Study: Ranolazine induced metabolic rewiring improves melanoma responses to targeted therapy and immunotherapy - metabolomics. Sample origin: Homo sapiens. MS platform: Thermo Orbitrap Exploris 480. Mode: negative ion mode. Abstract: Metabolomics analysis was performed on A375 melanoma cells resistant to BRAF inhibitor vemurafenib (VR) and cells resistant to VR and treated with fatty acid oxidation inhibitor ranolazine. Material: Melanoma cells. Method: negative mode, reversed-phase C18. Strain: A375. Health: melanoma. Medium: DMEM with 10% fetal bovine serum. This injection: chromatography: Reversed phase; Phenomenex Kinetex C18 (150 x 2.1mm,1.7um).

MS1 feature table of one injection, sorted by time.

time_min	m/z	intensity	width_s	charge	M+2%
2.69	656.459	6.2e4	2	-	-
2.69	137.892	6.1e4	3	-	-
2.69	619.435	5.8e4	2	-	-
2.69	757.503	5.1e4	4	-	-
2.69	216.854	2.3e5	15	-	-
2.69	288.073	1.3e5	2	-	-
2.69	388.299	7.3e4	1	-	-
2.69	287.994	7.1e4	6	-	-
2.69	697.481	5.8e4	2	-	-
2.69	389.273	5.4e4	2	-	-
2.69	351.231	6.2e5	2	1	30
2.69	671.565	8.5e4	3	-	-
2.69	396.278	7.8e4	2	-	-
2.69	279.127	6.7e4	8	-	-
2.69	248.582	6.3e4	4	-	-
2.69	688.493	5.4e4	2	-	-
2.69	203.087	5.3e4	2	-	-
2.69	217.854	4.8e4	2	-	-
2.70	463.328	9.4e4	2	-	-
2.70	361.260	6.3e5	6	-	-
2.70	196.028	1.3e5	9	-	-
2.70	439.283	9.5e4	1	-	-
2.70	543.463	6.8e4	1	-	-
2.70	125.900	5.6e4	3	-	-
2.71	299.259	2.0e5	2	-	-
2.71	309.205	1.8e5	2	-	-
2.71	885.505	1.7e5	2	-	-
2.71	323.190	1.4e5	1	-	-
2.71	635.475	6.2e4	2	-	-
2.71	633.528	1.9e5	2	1	-
2.71	134.866	6.5e4	7	-	-
2.71	585.510	5.0e4	2	-	-
2.72	362.263	1.6e5	4	-	-
2.72	134.865	8.6e4	8	-	-
2.72	369.268	5.3e4	2	-	-
2.72	694.475	3.5e5	4	-	-
2.72	914.575	1.6e5	4	-	-
2.72	101.286	1.5e5	4	-	-
2.72	425.185	6.4e4	7	-	-
2.72	739.512	5.1e4	4	-	-
2.73	74.025	5.5e4	2	-	-
2.73	201.957	1.2e5	4	-	-
2.73	683.416	1.2e5	4	1	-
2.73	97.328	1.0e5	5	-	-
2.73	347.244	8.5e4	5	-	-
2.73	306.135	5.6e4	1	-	-
2.74	913.572	6.7e5	4	-	-
2.74	660.547	1.3e5	1	-	-
2.74	799.550	9.2e4	4	-	-
2.74	389.274	6.8e4	3	-	-
2.74	112.986	7.0e5	1	-	-
2.74	704.569	2.3e5	10	-	-
2.74	659.544	1.8e5	2	-	-
2.74	138.971	1.7e5	23	-	-
2.74	377.299	1.4e5	9	-	-
2.74	814.560	8.1e4	6	-	-
2.74	116.035	6.7e4	5	-	-
2.74	813.548	6.6e4	4	-	-
2.74	146.966	6.0e4	7	-	-
2.74	397.332	5.3e4	3	-	-
2.74	527.253	5.1e4	6	-	-
2.74	241.108	4.9e4	4	-	-
2.74	88.004	3.4e5	27	-	-
2.74	143.991	1.5e5	7	-	-
2.74	389.331	9.3e4	5	-	-
2.75	800.551	8.0e4	4	-	-
2.75	539.326	7.2e4	5	-	-
2.75	273.098	6.3e4	9	-	-
2.75	273.134	6.2e4	3	-	-
2.75	703.598	6.2e4	5	-	-
2.75	372.294	5.3e4	6	-	-
2.75	291.200	5.2e4	2	-	-
2.75	583.513	5.5e5	2	1	-
2.75	873.550	5.3e5	6	1	20
2.75	429.213	4.6e5	3	1	-
2.75	701.594	4.0e5	6	-	-
2.75	465.307	2.9e5	16	-	-
2.75	653.459	2.6e5	2	1	-
2.75	305.197	2.5e5	9	-	-
2.75	95.728	2.1e5	2	-	-
2.75	79.943	2.0e5	4	-	-
2.75	485.271	1.9e5	9	-	-
2.75	594.376	1.8e5	9	-	-
2.75	245.103	1.8e5	5	-	-
2.75	97.328	1.5e5	5	-	-
2.75	585.529	1.4e5	3	-	-
2.75	392.318	1.2e5	8	-	-
2.75	705.572	1.2e5	8	-	-
2.75	695.478	1.1e5	4	-	-
2.75	699.497	1.1e5	2	-	-
2.75	118.970	1.0e5	3	-	-
2.75	419.329	9.4e4	3	-	-
2.75	515.282	9.2e4	2	-	-
2.75	669.298	9.1e4	6	-	-
2.75	95.840	7.9e4	2	-	-
2.75	213.150	7.7e4	6	-	-
2.75	758.499	7.5e4	2	-	-
2.75	277.184	7.3e4	9	-	-
2.75	822.649	7.0e4	4	-	-
2.75	101.397	7.0e4	4	-	-
